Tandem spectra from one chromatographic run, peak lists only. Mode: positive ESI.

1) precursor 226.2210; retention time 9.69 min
Peak m/z     Abund
133.0997     14
169.0521     19
183.0972     16
186.9807     5
191.1475     20
226.2193     100

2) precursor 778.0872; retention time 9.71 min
Peak m/z     Abund
117.0915     20
175.1355     27
243.9399     20
267.2251     10
276.9673     12
281.2461     24
288.0049     13
295.2729     13
297.9226     11
335.9537     10
357.9529     15
403.2922     12
407.9625     13
409.9312     11
449.9576     25
461.3047     10
561.9771     27
693.9972     100
695.0244     12
715.6029     16
736.0572     20
778.0815     26

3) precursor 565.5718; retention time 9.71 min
Peak m/z     Abund
125.1292     7
169.0901     10
185.1368     5
227.2048     6
231.0684     7
281.2935     28
282.2783     56
283.2809     13
291.7383     5
299.3178     5
309.3295     15
310.3099     80
311.3125     9
327.3400     31
329.3446     6
408.2265     7
453.2687     6
502.2225     6
546.4850     7
562.5007     5
563.3679     6
565.5645     100

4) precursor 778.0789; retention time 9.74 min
Peak m/z     Abund
87.0419      10
99.0788      6
101.0957     6
175.1302     13
175.9895     6
205.1544     6
255.2296     6
281.2421     15
297.9302     11
300.0551     6
317.9359     7
327.9880     7
397.2521     6
429.9405     8
506.4105     6
519.3812     6
521.9565     6
541.9667     6
693.9922     100
695.0013     7
736.0422     21
778.0699     27

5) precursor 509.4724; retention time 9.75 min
Peak m/z     Abund
155.1420     2
161.0854     3
200.1981     2
215.1430     3
226.2148     100
227.2168     17
244.2266     35
245.2278     9
246.8101     2
254.2455     57
255.2490     13
256.2611     4
271.2820     2
272.2563     11
273.2576     4
281.2911     4
282.2773     25
283.2826     3
284.2894     2
308.2935     10
326.3114     3
509.4783     11

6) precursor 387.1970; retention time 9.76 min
Peak m/z     Abund
119.0785     11
133.0993     8
167.1032     13
174.9975     12
181.1175     8
250.9971     9
293.2013     5
307.2603     6
341.1837     8
381.9641     6
385.2585     6
385.3089     6
387.1946     100

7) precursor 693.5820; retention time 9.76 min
Peak m/z     Abund
101.0960     33
173.1308     41
211.2437     53
227.1983     70
233.1744     40
234.1885     51
255.2329     37
264.2645     32
267.2421     35
269.2831     70
282.2780     42
292.1767     44
316.3260     40
327.3207     100
345.3392     38
350.2713     35
353.2345     41
393.2921     39
541.4229     51
562.5066     44
649.7095     37
677.6402     50

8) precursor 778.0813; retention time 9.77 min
Peak m/z     Abund
124.0884     12
175.1447     12
220.9641     14
235.9833     13
236.9654     11
253.2221     15
267.2307     12
309.2780     15
409.9431     14
429.9592     18
439.3503     11
449.9522     13
467.3827     11
472.9429     12
561.9926     25
597.4492     13
693.9969     100
694.9826     28
736.0274     24
737.0371     27
774.5609     11
778.0809     25

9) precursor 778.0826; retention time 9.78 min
Peak m/z     Abund
97.0647      9
116.1040     8
169.1583     8
245.9336     11
264.9359     10
267.2286     31
281.2526     8
285.0284     9
305.0130     9
314.9852     8
317.9442     9
319.9110     9
327.9741     9
337.9317     10
349.0018     7
429.9828     8
449.9591     11
554.0283     13
562.9750     10
693.9939     100
694.9957     15
736.0312     17

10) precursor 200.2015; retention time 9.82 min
Peak m/z     Abund
183.1350     9
200.2011     100

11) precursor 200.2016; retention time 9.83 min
Peak m/z     Abund
169.0606     15
200.2008     100

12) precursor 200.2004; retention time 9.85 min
Peak m/z     Abund
159.9609     5
200.1995     100

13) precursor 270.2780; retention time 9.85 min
Peak m/z     Abund
99.0457      80
169.0732     84
202.2163     100
251.1262     66

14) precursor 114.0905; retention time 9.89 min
Peak m/z     Abund
114.0274     7
114.0903     100
114.3524     10

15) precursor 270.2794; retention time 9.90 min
Peak m/z     Abund
111.0830     13
270.2772     100

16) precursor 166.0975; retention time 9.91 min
Peak m/z     Abund
124.0910     16
166.0962     100

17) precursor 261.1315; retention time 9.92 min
Peak m/z     Abund
151.1162     100
201.1160     29

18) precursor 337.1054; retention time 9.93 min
Peak m/z     Abund
158.9647     11
200.9491     6
202.0911     13
232.2499     6
233.0352     13
256.0191     9
318.9578     8
331.1414     3
337.1017     100

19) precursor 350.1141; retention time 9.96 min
Peak m/z     Abund
90.9770      6
177.0090     4
210.0130     11
211.0043     6
228.0189     15
229.0332     6
251.0352     11
253.0350     5
257.8747     5
258.9042     5
268.0630     100
269.0669     5
279.0531     4
282.8391     6
284.9810     5
293.1479     5
309.0919     94
310.0858     16
311.0851     41
324.9068     5
329.1785     5
333.1819     5

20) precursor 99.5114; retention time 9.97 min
Peak m/z     Abund
84.9402      45
88.0044      12
88.0171      18
89.0025      50
94.9416      100
97.0092      64

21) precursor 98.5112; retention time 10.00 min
Peak m/z     Abund
87.0018      100
89.9655      53
90.0059      50
90.9475      47

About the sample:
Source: Homo sapiens
Instrument: maXis
Preparation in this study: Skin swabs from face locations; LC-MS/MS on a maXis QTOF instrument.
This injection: time: day 14, 24 hours after use; material: facial skin swab; treatment: Colgate facial cleanser
Project: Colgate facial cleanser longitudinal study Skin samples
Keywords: Facial cleanser, skin, temporal
